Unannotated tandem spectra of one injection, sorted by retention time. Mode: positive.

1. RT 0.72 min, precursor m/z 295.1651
m/z (Th)	INTENSITY
96.0795	7.0
97.0824	5.5
110.0590	5.7
111.0445	7.7
117.0371	6.0
119.0336	5.7
122.0558	7.7
124.0770	16.7
127.0420	4.9
136.0622	23.5
143.0847	8.5
158.1219	8.0
164.0940	100.0
165.0907	6.4
168.0767	7.9
176.0777	7.9
180.0872	13.8
187.0610	10.0
188.0729	29.9
190.0863	7.3
195.1226	5.5
197.1295	7.4
214.0793	14.4
218.1082	27.1
219.1046	8.9
232.1246	24.1
233.1288	7.0
250.1722	6.0

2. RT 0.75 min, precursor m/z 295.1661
m/z (Th)	INTENSITY
96.0773	7.4
110.0705	7.4
118.0651	11.2
122.0564	7.6
124.0745	17.7
127.0425	10.6
132.0780	8.2
136.0645	38.5
144.0842	18.6
149.0742	14.3
150.0517	16.7
152.0584	19.5
164.0943	100.0
165.0946	27.1
168.0670	12.1
170.0790	17.3
180.0919	10.8
187.0576	8.0
188.0687	68.6
189.0723	19.1
190.0898	11.5
197.1330	11.2
214.1049	11.9
217.0951	9.7
218.1042	49.3
232.1205	33.4
233.1250	17.3
273.0695	10.4

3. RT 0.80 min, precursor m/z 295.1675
m/z (Th)	INTENSITY
103.0501	4.1
106.0648	4.5
124.0749	8.3
127.0415	4.4
130.0712	4.4
136.0611	20.7
144.0775	4.7
148.0416	6.9
149.0699	6.1
150.0565	4.4
152.0696	7.0
161.0896	4.1
162.0509	5.4
164.0929	100.0
165.0930	7.3
167.0884	4.6
170.0853	7.5
187.0677	4.7
188.0735	59.8
189.0763	12.9
190.0870	21.1
197.1244	4.9
214.0891	8.0
216.1178	5.6
218.1077	71.3
219.1182	11.9
232.1243	35.9
233.1270	11.3

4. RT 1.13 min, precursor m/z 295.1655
m/z (Th)	INTENSITY
94.0574	3.9
96.0778	3.1
110.0539	5.4
122.0627	3.5
124.0785	12.0
128.0702	2.8
132.0905	2.8
136.0629	53.7
150.0536	5.5
162.0687	2.8
164.0937	100.0
165.1004	7.0
167.0849	2.8
170.0951	3.1
171.0813	5.3
180.0910	7.2
183.0833	3.4
188.0729	21.6
189.0822	4.5
190.0872	8.6
214.0974	4.2
218.1033	22.3
219.1071	3.0
232.1256	17.4
233.1371	8.3
245.0841	4.0
246.0997	2.9
263.0872	2.7

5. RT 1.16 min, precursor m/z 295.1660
m/z (Th)	INTENSITY
96.0768	3.5
97.0263	1.7
111.0594	1.7
119.0345	2.1
122.0657	1.8
123.0871	1.7
124.0762	7.2
136.0614	52.8
139.0594	2.5
144.0748	1.7
148.0481	2.0
149.0676	2.8
150.0575	2.9
158.1138	2.7
164.0939	100.0
165.0932	9.3
167.0779	2.6
170.0806	4.7
187.0771	2.1
188.0728	11.9
189.0735	3.1
190.0903	2.4
218.1055	11.7
232.1194	8.2
234.1435	2.0
260.1239	2.1
263.1060	2.2
287.0706	2.0

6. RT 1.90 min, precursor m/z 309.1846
m/z (Th)	INTENSITY
114.0896	2.6
122.0961	2.2
143.0725	7.8
144.0542	3.1
151.0612	2.3
162.0564	4.8
164.0703	4.2
170.0615	2.6
176.0687	1.9
177.0787	4.1
188.0671	1.8
190.0864	4.1
201.0793	10.6
202.0881	100.0
203.0920	16.2
204.1037	33.1
205.1063	4.9
228.1045	19.1
229.1084	2.2
230.1192	5.9
231.1180	2.0
232.1229	63.4
233.1280	7.5
243.1136	2.0
246.1368	44.3
247.1451	16.4
248.1495	2.0
273.1609	3.2

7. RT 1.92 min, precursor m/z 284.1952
m/z (Th)	INTENSITY
110.0581	4.6
124.0776	4.5
130.0631	23.5
141.1040	8.8
160.0551	3.6
161.0689	4.0
181.0757	4.0
182.0821	8.1
183.0863	3.4
186.0935	4.3
195.0899	3.4
197.1634	6.2
198.0801	4.0
206.0866	10.9
219.0968	6.0
221.1108	41.0
222.1061	10.2
223.1063	11.7
225.1603	11.8
226.1442	3.4
237.1042	21.3
242.1901	7.6
249.1035	100.0
250.1066	16.8
251.1153	3.9
266.1231	4.3
267.1151	30.6
268.1170	7.7

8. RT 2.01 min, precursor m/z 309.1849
m/z (Th)	INTENSITY
97.0856	2.6
114.0891	4.4
118.0627	2.3
132.0986	2.3
143.0753	6.4
158.1121	2.3
162.0545	5.5
164.0662	2.4
176.0662	2.5
177.0815	6.0
178.0835	2.7
190.0885	5.4
201.0786	7.6
202.0883	100.0
203.0930	14.8
204.1036	25.0
205.1017	2.7
228.1029	13.5
229.1050	4.0
230.1180	6.7
231.1139	3.1
232.1232	67.6
233.1241	13.0
234.0896	4.8
246.1363	37.8
247.1458	20.6
248.1464	3.1
273.1628	2.9

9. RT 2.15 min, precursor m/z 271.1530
m/z (Th)	INTENSITY
91.0551	9.8
94.0423	7.5
97.0595	9.9
98.0627	11.5
111.0650	7.6
116.1082	7.1
124.0597	5.7
130.0640	10.3
138.0799	18.5
139.0668	5.3
144.0368	6.0
160.0514	12.8
160.1078	8.3
161.0974	5.9
165.0914	100.0
169.1166	5.7
187.1364	8.2
195.0962	7.1
198.1007	6.6
212.1112	5.5
213.1060	14.7
214.0660	5.5
228.0988	6.9
232.0831	8.3
248.0029	8.2
253.1199	7.3
254.1086	6.9
255.1358	7.6

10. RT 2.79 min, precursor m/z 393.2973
m/z (Th)	INTENSITY
112.0844	6.2
123.0562	5.0
173.1149	4.7
177.0860	20.8
178.1161	6.0
197.1202	5.0
207.0959	9.0
212.1195	3.8
215.0749	5.5
216.0755	3.8
222.1593	3.6
226.0705	4.0
242.0650	3.9
243.1418	10.5
259.1472	100.0
260.1517	15.0
267.0742	3.5
281.1733	7.5
282.1776	5.9
301.0751	4.0
307.1331	4.8
311.0973	3.9
319.0857	3.4
357.1799	6.0
366.1737	5.0
375.1979	13.1
376.1962	8.3
391.2092	4.3

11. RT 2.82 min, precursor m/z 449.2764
m/z (Th)	INTENSITY
107.0479	20.4
128.1199	26.0
156.1148	100.0
157.1146	7.5
230.1570	10.6
239.0966	6.3
240.1208	8.5
248.1569	18.9
260.0928	8.1
276.1616	17.3
277.1587	12.2
287.1415	6.7
294.1759	26.8
295.1806	6.4
331.2148	8.2
369.2541	9.8
372.2168	7.3
373.0852	6.0
373.2219	6.8
386.2437	32.4
387.2470	18.6
397.1990	12.2
404.2519	8.4
414.2417	14.2
415.2422	13.8
432.2520	8.9
433.2419	7.1
449.2708	32.0

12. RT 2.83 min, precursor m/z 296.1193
m/z (Th)	INTENSITY
101.0628	3.0
120.0807	2.7
121.0483	3.2
148.0654	9.5
154.0882	2.5
160.0647	2.4
179.0395	5.5
181.0443	2.4
182.0379	2.3
196.0669	42.0
197.0743	4.9
202.0940	3.7
208.0670	60.2
209.0636	9.1
210.0679	4.2
212.0849	2.8
217.0748	2.2
221.0754	3.9
237.0550	2.0
247.0921	2.0
250.1128	5.8
260.1028	14.3
261.0913	1.9
262.1254	2.9
278.1100	100.0
279.1137	17.1
280.1024	3.4
296.1188	12.2

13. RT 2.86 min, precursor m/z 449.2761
m/z (Th)	INTENSITY
107.0477	17.9
108.0501	7.0
119.0871	6.7
128.1193	38.3
156.1124	100.0
157.1177	7.5
170.1221	11.7
175.0766	11.2
231.1366	12.3
248.1723	7.0
276.1625	62.6
277.1619	9.8
279.0852	7.2
294.1711	25.7
295.1652	6.7
324.1112	7.1
344.2354	10.9
368.2351	11.7
372.2280	10.6
386.2464	66.6
387.2450	16.8
404.2594	9.4
414.2414	30.4
415.2418	21.4
431.2551	8.9
432.2502	22.2
433.2367	12.9
449.2730	66.5

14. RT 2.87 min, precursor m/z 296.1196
m/z (Th)	INTENSITY
107.0435	7.8
120.0836	9.7
143.0723	7.0
148.0622	22.4
170.0814	10.0
179.0400	7.2
181.0412	8.0
184.0212	9.1
194.0515	13.2
195.0628	17.2
196.0630	52.4
200.0936	8.3
208.0691	47.6
219.0658	17.0
239.1087	8.6
248.1016	49.7
249.1040	11.9
250.1127	8.3
258.0881	7.8
259.1484	7.5
260.0969	18.6
276.0941	12.9
277.0984	14.8
278.1120	100.0
279.1112	28.0
280.1036	9.1
294.0980	7.3
296.1230	28.2

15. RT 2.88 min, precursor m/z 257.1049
m/z (Th)	INTENSITY
96.0868	5.2
121.0667	3.8
130.0637	5.0
157.0714	4.4
167.0692	5.7
170.0750	9.4
172.0872	8.6
176.0722	5.7
181.0775	6.0
185.0719	7.3
189.0789	3.8
197.0707	4.1
198.0692	30.7
200.0827	4.2
204.0803	3.6
210.0915	3.9
212.0694	4.9
214.1115	7.1
216.0760	40.6
217.0767	7.7
225.0849	10.7
226.0922	3.8
234.0899	9.1
239.0954	19.5
240.1008	4.7
243.1589	4.9
255.0887	3.7
257.1073	100.0

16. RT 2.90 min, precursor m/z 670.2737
m/z (Th)	INTENSITY
95.0452	6.9
109.0623	4.5
113.0599	40.7
114.0843	8.5
127.0738	16.5
132.1012	4.4
140.1069	5.4
145.0874	23.9
158.1182	100.0
159.1171	10.4
176.1281	74.8
177.1279	6.6
281.0494	43.1
282.0541	7.1
302.1979	4.4
309.0763	13.0
319.0583	8.6
321.0795	4.5
337.0733	85.2
338.0800	16.2
339.0872	7.2
347.0688	16.9
348.0702	8.6
353.0664	3.8
365.0818	17.5
526.1942	16.2
526.6944	6.1
656.1122	4.3

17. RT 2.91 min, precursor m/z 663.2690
m/z (Th)	INTENSITY
95.0476	9.8
113.0606	41.6
114.0877	4.6
127.0756	21.2
140.1083	5.0
144.1018	73.4
145.0871	26.4
158.1167	95.2
159.1228	9.7
162.1109	12.2
176.1301	32.8
177.1310	5.3
281.0507	59.9
282.0517	12.4
302.1935	4.7
309.0768	24.3
319.0650	10.6
320.0605	4.5
321.0757	4.8
337.0716	100.0
338.0744	37.3
347.0675	22.0
348.0759	4.7
365.0779	15.6
571.1152	5.3
618.1356	4.3
627.1204	5.1
637.1408	4.5

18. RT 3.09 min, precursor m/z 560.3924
m/z (Th)	INTENSITY
126.1168	4.9
159.0849	8.9
175.0886	8.4
233.1027	5.3
235.1261	8.9
258.0968	5.4
262.0994	10.5
268.2010	5.1
271.1140	4.9
275.0914	11.7
301.1531	9.1
308.1139	9.1
322.1720	7.4
325.1660	5.4
329.0799	5.6
333.1665	5.1
336.0965	4.9
339.1004	7.2
366.1461	6.8
377.1559	4.9
393.2943	13.0
557.2415	7.8
558.3630	18.7
560.3904	100.0

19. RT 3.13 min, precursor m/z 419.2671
m/z (Th)	INTENSITY
114.1044	19.3
115.1076	10.4
142.0989	100.0
145.0667	15.6
154.0787	13.7
207.1054	8.1
211.1448	10.4
215.1388	8.9
216.1539	20.0
234.0599	8.3
259.1522	17.1
260.1664	38.3
261.1600	15.6
278.1748	19.3
279.1451	8.7
303.0925	9.6
328.2415	8.5
338.2244	21.2
341.1942	8.7
342.2204	16.4
356.2339	42.0
372.2379	14.6
374.2495	9.1
384.2346	13.1
402.2464	19.3
416.2130	9.4
417.2377	8.3
419.2690	31.0

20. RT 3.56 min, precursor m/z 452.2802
m/z (Th)	INTENSITY
91.0502	6.9
93.0639	3.9
105.0670	18.0
117.0669	7.3
129.0691	8.3
130.0770	6.4
131.0854	6.7
143.0885	7.4
145.0988	6.4
155.0804	4.0
157.0986	5.3
159.1094	4.5
169.1014	6.3
177.0888	100.0
178.0907	7.5
181.1031	3.9
183.1085	4.5
197.1339	4.3
207.1031	25.9
208.1080	4.8
211.1440	4.0
235.1412	3.8
247.1491	5.4
253.1464	12.5
254.1527	3.6
283.1556	15.9
284.1597	4.9
329.1919	6.2

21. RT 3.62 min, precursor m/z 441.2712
m/z (Th)	INTENSITY
86.0918	6.4
91.0501	7.6
115.0517	27.4
118.1107	6.2
126.0529	6.0
159.0811	7.0
166.0963	13.8
183.1155	100.0
184.1116	10.2
201.1278	10.0
211.1148	21.4
237.1420	5.8
243.0964	5.4
254.1156	5.4
256.0926	7.2
275.0717	10.0
284.1891	7.6
286.1163	8.6
287.0266	5.6
296.2005	6.4
297.1609	7.0
321.0547	5.4
324.1922	5.4
357.0795	6.2
363.1076	9.0
407.2494	10.6
429.2066	7.4
439.2847	49.4

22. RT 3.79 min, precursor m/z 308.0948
m/z (Th)	INTENSITY
106.0019	4.6
109.0782	3.1
163.0735	2.9
165.0902	8.5
177.0902	11.6
190.0650	3.0
195.1087	4.6
205.0859	5.7
253.1178	4.9
262.0794	6.4
263.0946	6.4
265.0659	3.1
290.0808	100.0
291.0834	32.8
292.0890	7.4
305.1432	5.3

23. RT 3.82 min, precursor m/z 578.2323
m/z (Th)	INTENSITY
95.0483	11.0
101.0568	3.7
109.0650	3.2
113.0590	55.9
114.0881	11.2
115.0953	4.7
127.0733	11.4
132.1004	3.6
140.1067	5.4
145.0862	16.3
158.1185	72.1
159.1189	11.7
176.1291	100.0
177.1336	5.8
281.0491	13.0
282.0453	3.3
293.0835	5.1
309.0809	4.1
320.0701	8.6
321.0771	79.8
322.0810	18.0
323.0875	5.6
336.0882	11.1
337.0716	39.6
338.0784	8.4
339.0879	58.0
340.0863	11.1
353.2308	9.1

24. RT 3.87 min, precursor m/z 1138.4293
m/z (Th)	INTENSITY
95.0470	9.3
101.0569	2.8
113.0596	26.8
114.0881	8.7
127.0759	5.0
132.1010	2.7
140.1048	4.9
145.0865	6.7
158.1185	100.0
159.1235	6.9
176.1292	56.9
177.1334	5.4
241.0580	2.3
281.0512	15.5
302.1993	2.9
309.0770	2.7
320.0671	8.5
320.2054	5.1
321.0772	70.4
322.0810	11.9
323.0894	2.6
337.0716	30.4
338.0772	7.9
339.0869	48.9
340.0905	8.9
639.1277	12.2
640.1273	3.3
657.1381	2.3

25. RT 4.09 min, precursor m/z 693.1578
m/z (Th)	INTENSITY
137.0225	5.2
241.0536	10.5
281.0492	41.3
282.0574	6.9
283.0726	9.4
293.0875	9.0
294.0672	6.9
303.0767	7.8
307.0693	6.5
309.0803	14.2
320.0707	14.5
321.0773	100.0
322.0858	39.6
323.0939	12.4
335.0936	9.4
336.1026	5.3
337.0749	35.1
338.0753	8.1
339.0858	27.1
340.0818	5.6
361.0653	5.7
573.1171	6.1
611.1436	10.3
628.0982	5.7
629.1154	6.2
639.1384	13.5
657.1390	14.1
658.1496	6.4

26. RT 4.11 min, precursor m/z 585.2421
m/z (Th)	INTENSITY
95.0447	15.6
99.0777	6.2
113.0601	41.2
114.0924	20.5
127.0735	37.3
132.1056	4.2
140.1060	10.2
145.0827	14.5
146.0887	5.4
158.1180	94.7
159.1171	12.3
176.1285	100.0
177.1275	10.0
178.1246	4.8
281.0530	19.3
309.0839	5.8
320.0674	4.5
321.0793	80.5
322.0803	26.4
331.1030	4.6
336.0939	9.8
337.0752	31.5
338.0747	11.7
339.0884	46.4
340.0907	13.1
353.0735	4.3
363.1125	4.2
573.1135	5.0

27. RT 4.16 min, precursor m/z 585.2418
m/z (Th)	INTENSITY
95.0442	6.7
113.0630	13.0
114.0877	6.9
127.0746	35.6
140.1176	5.5
145.0887	13.0
158.1181	59.2
159.1206	20.4
176.1264	100.0
177.1335	16.5
281.0485	21.3
293.0797	6.4
309.0789	7.1
321.0794	92.3
322.0828	17.4
323.0829	7.2
335.0901	11.6
336.0928	13.3
337.0714	38.7
338.0743	21.2
339.0861	73.7
340.0880	25.7
341.1216	8.3
355.2273	5.8
375.1332	6.0
393.2763	5.6
574.1097	7.2
582.3284	9.6

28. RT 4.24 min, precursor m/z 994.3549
m/z (Th)	INTENSITY
95.0551	5.6
113.0615	4.7
114.0905	4.0
127.0777	9.2
140.1083	16.9
158.1196	100.0
159.1212	9.8
176.1234	16.3
281.0425	29.0
282.0532	6.7
310.0582	4.7
320.0751	8.0
321.0782	53.4
322.0841	9.2
323.0676	7.3
324.1297	4.0
337.0821	7.5
338.0818	4.7
339.0839	30.0
340.0885	10.4
573.1207	7.1
611.1443	4.6
641.1276	4.0
657.1014	4.9

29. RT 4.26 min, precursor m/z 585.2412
m/z (Th)	INTENSITY
95.0458	6.7
113.0597	21.8
114.0890	8.5
115.0773	5.2
127.0748	21.2
140.1114	5.9
145.0853	4.7
158.1173	74.9
159.1159	8.9
176.1284	77.8
241.0437	3.8
281.0518	15.9
293.0794	3.8
305.0815	9.2
309.0753	4.3
320.0686	6.3
321.0757	100.0
322.0831	22.6
323.0882	7.4
336.0865	9.8
337.0721	46.6
338.0688	12.7
339.0879	68.7
340.0974	11.7
354.0965	3.5
453.1372	12.1
454.1726	3.5
565.1912	6.5

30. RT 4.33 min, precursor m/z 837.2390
m/z (Th)	INTENSITY
241.0484	12.2
242.0541	4.3
283.0583	4.5
293.0833	10.6
307.0631	3.7
321.0766	100.0
322.0847	27.2
323.0941	17.7
324.0815	5.0
335.0865	8.3
336.0884	5.2
337.0730	39.4
338.0774	7.3
339.0858	23.8
340.0902	4.8
347.0822	4.3
355.0832	3.7
389.1041	6.1
391.1130	3.9
601.1183	4.1
611.1266	4.8
628.1071	4.5
629.1308	4.6
639.1284	14.5
640.1317	7.3
657.1389	15.1
658.1449	7.3
675.1591	5.6

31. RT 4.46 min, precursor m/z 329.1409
m/z (Th)	INTENSITY
98.9867	5.8
169.0806	2.8
177.0842	3.7
187.0809	4.4
197.0542	6.5
198.0607	2.7
200.0430	4.1
215.0742	11.5
216.0828	2.6
217.0787	6.0
225.0551	40.1
226.0672	15.0
227.0783	6.3
233.1120	2.6
241.0900	38.9
242.0888	6.0
243.0682	100.0
244.0701	19.8
245.0724	5.3
251.0989	7.4
269.1176	16.7
270.1246	5.5
311.1320	8.2
327.1562	2.7

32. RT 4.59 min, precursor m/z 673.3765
m/z (Th)	INTENSITY
177.0895	100.0
178.0928	8.2
207.0998	47.5
208.1026	5.3
209.1116	2.4
241.0408	4.0
253.0639	5.6
253.1495	8.6
281.0518	37.1
282.0561	3.0
283.1548	29.8
284.1555	4.8
293.0822	5.1
303.0628	2.3
304.0582	2.0
309.0836	4.3
310.0777	3.3
319.0632	3.1
320.0757	3.3
321.0768	27.0
322.0784	8.0
329.1880	5.0
337.0751	15.9
338.0741	6.9
339.0978	5.9
348.0797	2.3
610.1011	2.6
639.1293	3.3

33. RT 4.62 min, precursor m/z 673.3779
m/z (Th)	INTENSITY
159.1095	5.1
177.0881	26.4
207.0985	14.5
234.0719	4.8
253.0586	8.4
281.0504	100.0
282.0614	9.9
283.1465	6.4
291.0713	7.6
293.0780	14.5
303.0803	6.9
309.0762	36.9
310.0724	5.5
319.0711	7.6
320.0708	15.5
321.0771	89.3
322.0814	11.2
323.0778	4.3
337.0726	56.5
338.0713	9.9
339.0892	28.8
573.1055	6.9
574.0933	4.3
610.0977	4.6
621.0997	4.3
639.1333	11.8
640.1387	5.9
657.1175	4.5

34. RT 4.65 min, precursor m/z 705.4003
m/z (Th)	INTENSITY
156.1089	6.2
164.0904	4.4
177.0895	100.0
178.0909	14.3
207.1021	51.0
208.1010	6.7
223.1284	5.4
224.1623	5.4
281.0379	8.4
283.1544	33.7
284.1452	5.0
307.1096	7.9
309.0811	8.7
319.0581	5.0
321.0667	12.2
329.1893	9.9
335.0907	13.3
337.0806	8.4
338.0783	4.9
339.0654	4.9
352.1292	4.5
363.1078	4.2
671.2007	7.2
672.1645	12.8
703.4249	6.2

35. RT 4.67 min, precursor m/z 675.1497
m/z (Th)	INTENSITY
137.0243	4.3
241.0500	6.2
253.0509	8.6
267.0337	4.2
281.0482	100.0
282.0548	12.2
293.0799	12.4
303.0609	14.0
309.0765	32.3
319.0614	9.8
320.0694	18.9
321.0766	88.9
322.0835	23.6
323.0945	4.7
337.0745	41.1
338.0766	15.1
339.0887	27.6
340.0965	4.5
345.1153	6.0
573.1297	7.6
583.1021	6.7
611.1028	5.0
612.1243	4.5
621.1152	4.2
639.1340	9.9
640.1231	8.0
657.1369	7.4
658.1285	4.5

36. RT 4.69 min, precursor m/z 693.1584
m/z (Th)	INTENSITY
241.0536	9.0
267.0517	4.0
281.0506	42.0
282.0464	13.0
283.0483	7.7
293.0782	14.6
303.0658	8.5
309.0811	10.9
319.0609	5.2
320.0647	9.3
321.0778	100.0
322.0815	28.3
323.0949	12.2
324.0836	4.4
335.0851	6.7
336.0879	4.9
337.0738	30.1
338.0726	7.9
339.0869	22.9
516.0692	4.3
573.1196	11.3
583.1078	4.2
584.1294	4.9
601.1144	4.5
612.1335	4.2
639.1326	11.2
657.1443	8.6
658.1357	4.8

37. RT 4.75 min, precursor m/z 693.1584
m/z (Th)	INTENSITY
241.0605	6.3
263.0746	6.6
279.0595	6.1
281.0509	47.4
282.0551	6.9
283.0622	8.4
297.0435	5.4
309.0770	9.8
319.0804	6.4
320.0755	8.4
321.0797	100.0
322.0875	38.4
323.0977	9.4
324.0874	5.8
325.0728	9.3
335.0989	5.7
337.0703	25.9
338.0723	13.5
339.0882	23.2
340.0846	6.4
573.1169	6.7
610.0934	6.7
611.1110	6.5
621.1055	6.2
628.1014	7.1
639.1304	13.1
640.1285	8.2
657.1388	9.7

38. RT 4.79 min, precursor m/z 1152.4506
m/z (Th)	INTENSITY
113.0555	6.9
114.0898	12.4
115.0736	8.1
127.0806	12.7
140.1055	9.4
145.0884	5.5
158.1169	100.0
159.1189	5.8
176.1280	49.3
177.1256	5.0
281.0443	10.8
320.0841	4.1
321.0837	32.4
322.0706	15.2
334.2143	4.2
337.0671	10.2
339.0916	13.0
340.0982	5.8
403.0857	4.9
430.0195	4.1
658.1071	6.4

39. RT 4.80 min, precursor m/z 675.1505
m/z (Th)	INTENSITY
253.0809	6.2
255.0527	7.5
267.0528	11.0
281.0458	52.3
282.0505	15.9
283.0734	6.8
291.0713	6.2
292.0773	6.2
293.0753	10.8
295.0612	7.1
303.0610	14.3
309.0753	15.7
320.0655	22.7
321.0782	100.0
322.0826	32.9
323.0834	12.6
337.0744	25.8
338.0807	14.1
339.0903	29.6
340.0766	11.7
347.0955	9.5
375.1280	7.9
573.1156	9.7
611.1231	6.0
639.1266	18.5
640.1204	7.5
641.1237	8.4
672.4297	12.8

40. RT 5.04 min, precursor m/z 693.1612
m/z (Th)	INTENSITY
241.0502	15.0
242.0587	5.5
279.0580	7.4
281.0440	7.8
283.0627	6.5
293.0766	13.1
294.0828	5.2
303.0688	5.4
309.0765	7.7
319.0635	5.3
321.0764	100.0
322.0846	26.6
323.0867	15.2
324.0792	4.6
335.0887	5.5
336.0950	4.1
337.0740	32.3
338.0803	8.0
339.0832	14.1
375.1040	4.0
601.1136	4.8
611.1139	5.5
628.1030	4.6
629.1162	5.1
639.1328	10.1
640.1340	4.7
657.1354	9.1
658.1394	5.1

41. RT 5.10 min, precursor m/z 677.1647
m/z (Th)	INTENSITY
137.0184	11.0
241.0477	26.0
255.0360	24.0
267.0391	10.9
281.0457	41.3
282.0461	12.5
289.1176	11.4
293.0824	27.8
309.0777	15.1
320.0630	16.7
321.0817	100.0
322.0802	27.9
323.0913	26.1
335.0898	17.8
337.0598	15.1
339.0877	12.8
340.1127	11.4
348.0984	12.5
391.1148	21.0
479.0829	15.3
545.1011	10.5
547.1232	19.8
557.1224	18.0
575.1360	10.9
585.1206	11.6
612.1080	12.3
614.1155	10.5
641.1418	12.6

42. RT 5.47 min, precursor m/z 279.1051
m/z (Th)	INTENSITY
91.0523	0.7
149.0190	0.9
173.1121	1.0
181.0642	7.4
182.0656	1.8
183.0752	0.7
185.0642	1.1
195.0856	1.2
197.0697	1.6
198.0678	0.9
199.0762	8.0
200.0693	1.3
222.0642	2.7
225.0594	2.5
235.0771	4.7
236.0823	4.3
237.0858	1.1
264.0808	16.4
265.0907	2.6
266.0735	1.5
279.1046	100.0

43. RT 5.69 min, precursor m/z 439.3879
m/z (Th)	INTENSITY
116.0649	7.4
121.0699	6.8
160.1037	6.6
181.1059	4.2
196.0845	6.2
204.1043	5.8
233.1237	5.7
247.2344	3.7
265.0075	5.2
265.2556	16.7
305.2078	5.3
324.3208	6.5
336.3268	14.9
337.2176	4.0
362.3025	5.7
369.1782	3.6
370.2059	3.6
380.3192	100.0
381.3281	19.9
403.0163	6.1
439.3920	46.9

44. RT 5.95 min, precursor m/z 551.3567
m/z (Th)	INTENSITY
204.0763	1.9
249.1079	3.7
251.1542	3.0
293.1417	2.2
303.1627	3.0
314.1772	2.1
322.7307	2.1
325.2388	8.1
433.2218	3.0
548.2991	2.3
549.3569	2.1
549.4770	6.6
551.3578	100.0

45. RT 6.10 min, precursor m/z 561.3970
m/z (Th)	INTENSITY
95.0836	7.1
219.0785	7.9
350.3120	7.3
561.4000	100.0

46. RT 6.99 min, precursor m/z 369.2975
m/z (Th)	INTENSITY
101.0539	5.2
105.0742	3.9
145.0159	3.6
324.3376	4.4
325.1989	4.0
367.3494	4.2
369.2971	100.0

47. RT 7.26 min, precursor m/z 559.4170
m/z (Th)	INTENSITY
95.0774	3.2
167.0897	2.9
183.1179	2.9
301.2129	100.0
302.2149	15.0
303.2314	3.1
305.1551	2.9
319.2275	3.5
367.2698	4.3
368.2921	2.8
556.3719	2.7
557.3676	3.0
559.4175	72.5

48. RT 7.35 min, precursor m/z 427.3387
m/z (Th)	INTENSITY
139.0985	7.3
234.0520	6.5
341.3245	5.9
423.3438	23.6
424.3403	84.7
425.3383	34.6
427.3431	100.0

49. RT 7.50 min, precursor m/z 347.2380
m/z (Th)	INTENSITY
105.0716	27.5
119.0898	15.1
129.0703	21.2
131.0853	17.8
133.1024	100.0
142.0810	27.7
143.0830	26.8
144.0915	19.7
156.0897	18.2
157.1040	27.5
158.1098	30.4
159.1119	14.3
163.0811	13.0
169.1035	18.2
171.1235	15.5
173.1471	13.4
179.0920	10.9
181.1044	12.2
183.1156	11.3
184.1375	12.6
194.1158	12.8
195.1142	14.1
196.1258	13.8
208.1219	12.0
209.1341	18.2
222.1426	13.8
234.1342	11.1
235.1515	30.0

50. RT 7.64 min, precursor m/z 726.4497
m/z (Th)	INTENSITY
95.0499	16.7
105.0678	21.7
119.0854	32.7
127.0412	20.5
131.0853	23.4
133.1011	100.0
134.1058	21.5
142.0734	16.6
143.0864	22.4
145.1007	30.4
157.1004	51.0
158.1075	31.1
170.1091	17.8
171.1159	30.1
173.1367	28.1
195.1156	32.0
197.1361	30.9
199.1479	25.2
209.1321	44.9
211.1486	32.8
221.1340	24.3
233.1329	17.5
235.1478	17.6
249.1669	25.2
251.1716	29.5
261.1631	24.4
265.2013	19.5
275.1832	19.5

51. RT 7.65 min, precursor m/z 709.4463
m/z (Th)	INTENSITY
105.0667	26.4
119.0844	28.0
131.0841	14.9
133.1005	100.0
142.0770	15.2
143.0836	27.1
145.1014	29.3
156.0934	16.2
157.0993	63.3
158.1100	34.1
159.1138	14.5
169.1015	17.7
170.1053	21.3
171.1170	37.8
173.1321	34.4
183.1187	19.7
184.1225	15.3
194.1137	17.9
195.1179	15.6
197.1343	16.1
199.1485	14.3
209.1343	32.8
221.1371	23.3
224.1540	15.1
237.1683	15.6
249.1635	16.6
265.1992	21.6
565.5157	16.6

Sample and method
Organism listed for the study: Actinomyces
Acquired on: micrOTOF-Q II
Study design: Marine actinomycete strains were grown alone and in co-culture, with lomovitacin-C and lymphostin standards and media controls, to study antibiotic production by microbial interactions. Runs were acquired on a micrOTOF-Q II.
Project: Marine Actinos including LomC and Lym standards
